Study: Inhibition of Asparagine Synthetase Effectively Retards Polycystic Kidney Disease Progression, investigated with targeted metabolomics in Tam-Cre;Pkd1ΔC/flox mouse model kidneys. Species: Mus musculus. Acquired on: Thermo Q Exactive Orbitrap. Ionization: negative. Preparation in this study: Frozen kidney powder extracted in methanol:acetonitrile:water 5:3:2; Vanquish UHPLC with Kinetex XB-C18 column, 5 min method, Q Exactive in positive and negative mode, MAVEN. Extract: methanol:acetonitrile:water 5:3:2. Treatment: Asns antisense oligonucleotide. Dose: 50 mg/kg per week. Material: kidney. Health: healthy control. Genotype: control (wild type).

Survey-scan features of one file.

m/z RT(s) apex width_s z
343.107 127 8.2e4 1 -
243.197 128 7.6e5 2 1
443.196 128 4.5e5 12 -
417.268 128 3.2e5 10 -
421.263 128 1.8e5 15 -
341.233 128 1.7e5 2 -
585.352 128 1.4e5 4 -
641.295 128 1.3e5 4 -
373.045 128 9.3e4 3 -
313.202 128 7.6e4 5 -
227.165 128 6.5e5 2 1
223.134 128 3.8e5 1 -
375.277 128 1.9e5 3 -
297.207 128 1.3e5 3 -
399.239 128 1.2e5 3 -
319.177 128 7.9e4 6 -
391.270 128 7.6e4 3 -
333.207 128 6.5e4 4 -
325.079 128 1.7e5 1 -
867.594 128 1.3e5 3 -
853.578 128 7.9e4 11 -
421.155 128 1.9e5 1 -
207.139 128 1.8e5 2 -
243.160 128 1.7e5 2 -
435.278 128 1.6e5 11 -
219.103 128 1.4e5 1 -
578.346 128 9.3e4 3 -
201.957 128 7.5e4 3 -
253.123 129 2.8e5 1 -
420.251 129 2.3e5 1 -
351.217 129 1.7e5 2 -
222.077 129 1.7e5 2 -
299.223 129 1.7e5 2 -
249.150 129 1.7e5 1 -
448.175 129 1.5e5 1 -
489.213 129 1.1e5 2 -
498.263 129 1.0e5 2 -
371.244 129 6.5e5 2 1
285.207 129 4.8e5 1 -
357.123 129 4.4e5 13 -
434.266 129 2.9e5 1 -
374.245 129 2.4e5 1 -
357.247 129 2.3e5 12 -
169.123 129 2.2e5 3 -
444.199 129 1.2e5 5 -
365.202 129 1.0e5 5 -
93.824 129 9.6e4 5 -
559.337 129 8.9e4 4 -
245.103 129 6.5e4 4 -
158.127 129 7.8e5 1 1
429.180 129 7.0e5 15 -
383.175 129 6.4e5 12 1
241.181 129 5.6e5 2 1
352.202 129 5.4e5 7 -
449.174 129 2.0e5 1 -
97.328 129 1.7e5 3 -
329.233 129 1.2e5 3 -
387.239 129 1.1e5 2 -
371.066 129 8.7e4 2 -
369.192 129 6.2e4 2 -
839.487 130 5.0e5 1 1
378.294 130 2.7e5 13 -
299.165 130 1.6e5 1 -
571.328 130 1.0e5 1 -
489.147 130 8.5e4 9 -
404.255 130 8.5e4 3 -
180.957 130 8.4e4 12 -
680.487 130 7.1e4 1 -
309.171 130 6.7e4 4 -
359.120 130 6.3e4 13 -
355.249 130 6.2e4 2 -
327.181 130 2.1e5 3 -
631.516 130 2.1e5 2 -
523.295 130 1.6e5 1 -
378.301 130 1.2e5 3 -
565.397 130 1.2e5 1 -
874.491 130 8.7e4 12 -
389.255 130 7.2e4 4 -
413.174 130 6.4e4 3 -
199.170 130 6.4e4 2 -
96.167 130 2.4e5 1 -
321.063 130 2.3e5 1 -
223.028 130 1.6e5 4 -
509.261 130 2.8e5 7 -
389.331 130 2.6e5 8 -
293.176 130 2.1e5 2 -
407.283 130 2.0e5 6 -
253.181 130 1.7e5 2 -
457.212 130 1.2e5 7 -
567.350 130 1.1e5 3 -
585.492 130 1.0e5 1 -
389.236 130 9.6e4 2 -
93.001 130 6.7e4 4 -
96.279 131 6.5e5 1 -
413.166 131 2.2e5 8 -
403.252 131 1.9e5 13 -
343.267 131 1.8e5 11 -
289.087 131 1.1e5 2 -
375.257 131 1.1e5 5 -
93.824 131 1.1e5 3 -
219.088 131 1.0e5 12 -
285.083 131 8.1e4 6 -
241.217 131 7.9e4 14 -
522.390 131 6.4e4 5 -
194.082 131 6.0e5 1 -
965.428 131 5.5e5 1 1
403.325 131 5.1e5 13 -
451.291 131 3.8e5 7 -
405.304 131 2.7e5 9 -
512.240 131 2.4e5 1 -
297.171 131 1.8e5 1 -
315.197 131 1.2e5 2 -
384.178 131 1.1e5 2 -
312.226 131 1.1e5 5 -
268.947 131 1.0e5 1 -
613.560 131 1.0e5 3 -
355.107 131 8.2e4 8 -
91.305 131 6.3e4 5 -
611.402 131 4.4e5 6 1
430.181 131 1.6e5 5 -
536.406 131 1.4e5 1 -
547.422 131 9.7e4 9 -
283.155 131 7.2e4 1 -
433.263 131 7.2e4 3 -
80.002 131 6.2e4 2 -
580.362 131 7.3e5 4 1
366.163 131 3.4e5 9 -
93.612 131 1.3e5 1 -
791.487 132 7.9e5 3 -
93.501 132 2.7e5 2 -
427.182 132 2.3e5 9 -
267.197 132 2.1e5 2 -
653.358 132 2.0e5 4 1
501.344 132 1.9e5 1 -
327.218 132 1.8e5 4 -
147.959 132 1.5e5 4 -
418.271 132 8.7e4 5 -
638.276 132 8.5e4 3 -
495.300 132 8.5e4 9 -
307.194 132 7.3e5 11 -
352.202 132 5.5e5 5 -
426.187 132 3.7e5 16 -
566.346 132 2.8e5 4 -
412.171 132 2.7e5 10 -
525.434 132 2.4e5 1 -
253.145 132 1.4e5 1 -
389.337 132 1.3e5 5 -
405.286 132 1.2e5 10 -
309.207 132 1.1e5 1 -
473.385 132 5.8e5 16 -
389.292 132 5.5e5 10 -
430.871 132 5.1e5 1 -
389.274 132 4.6e5 15 -
426.877 132 3.5e5 1 -
474.879 132 2.8e5 1 -
318.905 132 2.6e5 1 -
617.482 132 2.6e5 5 -
490.892 132 2.5e5 1 -
432.868 132 2.3e5 1 -
476.876 132 2.3e5 1 -
381.195 132 2.0e5 10 -
488.895 132 2.0e5 1 -
343.228 132 1.6e5 2 -
486.898 132 1.3e5 1 -
387.294 132 1.2e5 15 -
134.047 132 1.2e5 11 -
363.185 132 1.1e5 12 -
503.163 132 1.1e5 9 -
779.590 132 1.1e5 7 1
492.889 132 1.0e5 1 -
561.438 132 9.1e4 5 -
893.611 132 7.5e4 2 -
431.176 132 6.3e4 4 -
742.540 132 6.2e4 2 -
403.289 133 7.2e5 14 -
311.223 133 3.7e5 2 -
792.490 133 3.5e5 3 -
269.212 133 3.1e5 2 -
421.299 133 1.8e5 7 -
339.236 133 1.8e5 9 -
452.295 133 1.3e5 3 -
593.390 133 9.4e4 5 -
66.010 133 8.9e4 5 -
343.249 133 8.3e4 2 -
427.201 133 8.3e4 7 -
890.592 133 8.1e4 16 -
241.108 133 6.2e4 4 -
525.310 133 6.2e4 1 -
225.150 133 3.1e5 3 -
391.270 133 8.8e4 3 -
315.254 133 4.3e5 1 1
83.025 133 4.0e5 1 -
917.428 133 3.8e5 2 1
391.289 133 3.1e5 8 -
179.071 133 6.4e4 2 -
377.299 133 7.5e5 19 -
392.309 133 6.5e5 36 -
587.471 133 4.4e5 1 1
563.380 133 2.4e5 1 -
97.328 133 2.3e5 4 -
183.139 133 1.8e5 2 -
91.057 133 1.7e5 2 -
354.203 133 1.4e5 3 -
967.443 133 1.4e5 2 -
501.219 133 7.4e4 4 -
314.078 134 5.1e5 1 -
96.503 134 4.5e5 2 -
91.022 134 4.1e5 1 -
315.075 134 3.8e5 1 -
446.170 134 3.0e5 9 -
579.357 134 2.7e5 6 -
297.047 134 2.5e5 1 -
481.313 134 2.3e5 4 -
521.387 134 2.1e5 6 -
838.560 134 1.5e5 4 -
687.578 134 1.5e5 9 -
308.198 134 1.4e5 7 -
404.328 134 1.3e5 10 -
204.377 134 1.2e5 1 -
390.276 134 1.1e5 11 -
96.615 134 1.1e5 2 -
702.597 134 8.9e4 4 -
127.040 134 7.0e4 4 -
322.216 134 6.8e5 1 1
806.497 134 3.5e5 6 1
597.021 134 3.4e5 1 -
812.535 134 3.2e5 4 -
249.150 134 3.0e5 1 -
747.517 134 2.1e5 7 -
361.278 134 2.1e5 10 -
507.304 134 2.0e5 2 2
533.393 134 1.1e5 2 -
467.232 134 1.0e5 13 -
677.449 134 9.4e4 9 -
134.897 134 9.3e4 4 -
202.082 134 9.1e4 3 -
612.386 134 8.0e4 2 -
870.620 134 7.3e4 2 -
389.255 134 6.5e4 2 -
97.579 134 6.3e4 6 -
233.155 134 7.5e5 1 -
611.037 134 4.2e5 1 -
404.292 134 1.7e5 11 -
315.197 134 1.1e5 2 -
88.279 134 3.4e5 2 -
93.836 134 2.0e5 1 -
93.021 134 1.6e5 6 -
325.239 134 1.3e5 1 -
93.725 135 4.6e5 2 -
786.529 135 3.5e5 4 1
783.501 135 1.8e5 6 -
725.996 135 1.8e5 2 -
68.996 135 1.8e5 4 -
893.428 135 1.7e5 1 -
805.503 135 1.5e5 2 -
833.515 135 1.2e5 2 -
760.514 135 1.1e5 4 -
98.025 135 9.8e4 3 -
717.472 135 9.4e4 2 -
773.534 135 8.6e4 5 -
160.936 135 8.5e4 2 -
313.238 135 7.1e5 2 1
763.511 135 4.3e5 11 -
645.532 135 3.9e5 1 -
388.156 135 2.5e5 1 -
788.545 135 2.3e5 6 1
855.503 135 2.0e5 2 -
136.863 135 1.8e5 1 -
836.542 135 1.4e5 4 -
579.412 135 1.3e5 1 -
127.001 135 1.3e5 4 -
256.236 135 1.2e5 21 -
748.521 135 1.1e5 9 -
832.512 135 1.1e5 5 -
259.119 135 1.1e5 3 -
712.489 135 1.0e5 6 -
671.466 135 1.0e5 4 -
399.275 135 9.9e4 2 -
281.249 135 9.3e4 8 -
90.059 135 7.0e4 5 -
407.265 135 6.2e5 23 -
243.197 135 3.8e5 1 -
96.615 135 2.8e5 2 -
97.328 135 2.1e5 1 -
643.476 135 1.4e5 1 -
342.173 135 1.4e5 2 -
71.014 135 1.2e5 11 -
93.824 135 1.1e5 2 -
739.511 135 1.1e5 8 -
297.280 135 9.9e4 6 -
758.498 135 8.6e4 5 -
393.312 135 8.5e4 6 -
887.558 135 7.8e4 2 -
83.025 136 5.0e5 2 -
788.523 136 2.4e5 13 -
592.365 136 1.8e5 1 -
816.531 136 1.0e5 4 -
775.549 136 8.3e4 3 -
257.103 136 7.3e4 4 -
302.234 136 6.1e5 1 1
389.294 136 5.5e5 10 -
288.218 136 3.7e5 1 -
723.981 136 1.2e5 3 -
305.216 136 9.8e4 3 -
459.351 136 9.4e4 3 -
594.377 136 2.1e5 6 -
284.268 136 1.4e5 12 -
724.988 136 1.2e5 11 -
293.212 136 9.2e4 3 -
215.056 136 8.6e4 2 -
80.917 136 6.1e5 24 -
91.058 136 5.2e5 2 -
327.254 136 3.7e5 2 -
295.228 136 1.8e5 2 -
366.168 136 1.3e5 6 -
96.727 136 1.2e5 3 -
187.098 136 9.3e4 2 -
903.525 136 7.8e4 1 -
241.181 137 1.2e5 1 -
421.148 137 1.2e5 6 -
592.866 137 1.1e5 3 -
702.598 137 9.7e4 3 -
922.491 137 9.3e4 3 -
723.479 137 9.2e4 2 -
313.165 137 1.0e5 14 -
618.485 137 6.5e4 3 -
85.612 137 5.2e5 1 -
869.428 137 2.6e5 1 1
419.151 137 2.5e5 6 -
835.532 137 2.4e5 7 -
902.603 137 2.0e5 2 -
85.724 137 1.1e5 2 -
266.151 137 1.1e5 6 -
160.038 137 9.8e4 3 -
539.326 137 9.8e4 16 -
741.527 137 9.7e4 2 -
899.494 137 8.7e4 16 -
781.503 137 6.8e4 3 -
132.868 137 7.4e5 33 -
166.994 137 3.1e5 30 -
94.981 137 2.4e5 3 -
136.863 137 2.1e5 2 -
132.900 137 2.0e5 10 -
93.949 137 1.5e5 4 -
809.512 137 1.4e5 2 -
761.534 137 1.3e5 8 -
168.989 137 1.0e5 7 -
218.852 137 7.6e4 4 -
75.009 137 6.7e4 2 -
249.153 137 6.3e4 2 -
834.577 138 2.9e5 1 -
112.988 138 2.0e5 8 -
118.918 138 1.4e5 8 -
765.508 138 1.2e5 7 -
199.007 138 9.3e4 17 -
379.244 138 9.3e4 10 -
354.203 138 9.1e4 5 -
134.865 138 4.2e5 46 -
919.444 138 2.9e5 2 1
613.032 138 1.6e5 2 -
743.523 138 1.4e5 9 -
724.485 138 1.3e5 8 -
123.902 138 1.2e5 5 -
719.465 138 1.0e5 9 -
229.072 138 1.0e5 2 -
126.936 138 8.5e4 7 -
833.517 138 7.8e4 2 -
327.180 138 7.6e4 8 -
185.155 138 7.3e5 1 -
197.155 138 3.2e5 2 -
97.328 138 2.1e5 2 -
474.388 138 1.8e5 5 -
723.498 138 1.3e5 9 -
481.302 138 1.3e5 4 -
455.268 138 1.2e5 9 -
160.937 138 1.2e5 5 -
393.313 138 1.2e5 5 -
527.450 138 1.2e5 2 -
136.893 138 7.7e4 15 -
72.993 138 7.5e4 5 -
417.172 138 7.5e4 2 -
287.114 138 7.2e4 2 -
469.292 138 1.3e5 14 -
592.364 138 9.6e4 3 -
194.049 138 8.9e4 3 -
454.275 139 3.7e5 21 -
341.270 139 1.5e5 3 -
196.028 139 9.9e4 4 -
202.076 139 8.4e4 4 -
695.466 139 7.0e4 4 -
97.947 139 2.8e5 2 -
425.364 139 1.3e5 7 -
807.520 139 9.9e4 1 -
726.500 139 9.7e4 5 -
136.863 139 1.5e5 2 -
98.059 139 1.4e5 2 -
831.503 139 1.3e5 1 -
527.253 139 1.2e5 5 -
82.954 139 1.2e5 4 -
744.527 139 8.8e4 5 -
